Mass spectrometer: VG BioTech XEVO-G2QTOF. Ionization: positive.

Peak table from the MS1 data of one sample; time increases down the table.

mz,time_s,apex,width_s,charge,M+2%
614.489,656,3.6e2,3,-,-
391.289,656,5.3e2,3,-,-
179.065,656,4.5e2,1,-,-
333.299,656,4.2e2,3,-,-
657.293,656,3.1e2,1,-,-
510.440,656,3.8e2,3,-,-
466.413,657,4.8e2,4,-,-
339.348,657,4.3e2,3,-,-
281.249,657,3.4e2,1,-,-
340.351,657,3.3e2,1,-,-
227.200,657,3.5e2,1,-,-
209.192,657,3.2e2,1,-,-
354.292,657,4.4e2,1,-,-
199.183,657,3.5e2,2,-,-
200.199,657,3.1e2,1,-,-
188.959,657,6.5e2,3,-,-
147.932,657,5.5e2,1,-,-
183.152,657,3.5e2,5,-,-
111.119,657,3.4e2,1,-,-
199.171,657,4.5e2,1,-,-
279.156,657,4.3e2,1,-,-
377.328,657,7.3e2,3,-,-
85.077,657,6.4e2,7,-,-
267.269,658,4.4e2,1,-,-
658.514,658,3.7e2,3,-,-
527.440,658,3.2e2,1,-,-
391.285,658,6.4e2,1,-,-
614.484,658,6.1e2,1,-,-
336.331,658,6.4e2,1,-,-
198.189,658,5.0e2,1,-,-
133.083,658,4.0e2,2,-,-
571.464,658,3.4e2,1,-,-
147.932,658,7.3e2,1,-,-
428.338,658,5.3e2,1,-,-
354.286,658,5.1e2,2,-,-
336.323,658,4.8e2,1,-,-
103.133,658,3.3e2,1,-,-
382.315,658,4.8e2,2,-,-
198.185,658,4.3e2,4,-,-
600.469,658,5.3e2,1,1,-
282.280,658,7.3e2,3,-,-
429.338,658,3.1e2,1,-,-
157.135,659,6.9e2,1,-,-
150.025,659,3.4e2,1,-,-
661.407,659,3.2e2,1,-,-
85.078,659,6.3e2,3,-,-
339.346,659,5.8e2,2,-,-
600.420,659,4.4e2,0,-,-
495.390,659,5.0e2,1,-,-
219.174,659,3.8e2,2,-,-
130.160,659,3.4e2,3,-,-
540.448,659,7.4e2,2,-,-
616.399,659,4.5e2,1,-,-
391.283,659,4.5e2,1,-,-
195.124,659,3.7e2,1,-,-
124.088,659,3.7e2,1,-,-
289.182,659,3.2e2,1,-,-
179.066,659,3.1e2,3,-,-
465.378,659,6.4e2,1,-,-
554.469,659,5.9e2,1,-,-
614.488,659,5.7e2,1,-,-
198.188,659,5.3e2,1,-,-
554.446,659,5.0e2,1,-,-
421.362,659,4.5e2,2,-,-
557.443,659,3.8e2,1,-,-
182.131,659,3.8e2,1,-,-
702.538,659,3.3e2,1,-,-
103.077,659,3.3e2,3,-,-
102.093,659,5.9e2,2,-,-
497.427,659,4.7e2,1,-,-
315.198,659,4.5e2,1,-,-
316.204,659,3.9e2,1,-,-
436.296,659,4.1e2,1,-,-
171.103,659,3.9e2,1,-,-
554.460,660,6.3e2,1,-,-
136.022,660,6.0e2,4,-,-
133.085,660,4.5e2,2,-,-
378.331,660,3.5e2,2,-,-
380.337,660,4.5e2,0,-,-
182.193,660,4.1e2,2,-,-
541.450,660,3.4e2,1,-,-
125.061,660,3.4e2,2,-,-
746.560,660,3.2e2,2,-,-
509.405,660,4.0e2,4,-,-
382.311,660,3.5e2,1,-,-
467.412,660,3.2e2,2,-,-
452.358,660,4.3e2,2,-,-
382.251,660,3.4e2,1,-,-
526.403,660,3.1e2,1,-,-
279.162,660,5.5e2,1,-,-
391.288,660,4.1e2,1,-,-
429.088,660,3.1e2,1,-,-
183.150,660,5.4e2,2,-,-
425.368,660,5.4e2,2,-,-
199.182,660,5.3e2,2,-,-
125.109,660,3.1e2,0,-,-
320.286,660,4.6e2,1,-,-
439.378,660,4.1e2,1,-,-
422.350,660,3.3e2,2,-,-
445.121,660,7.5e2,2,1,31
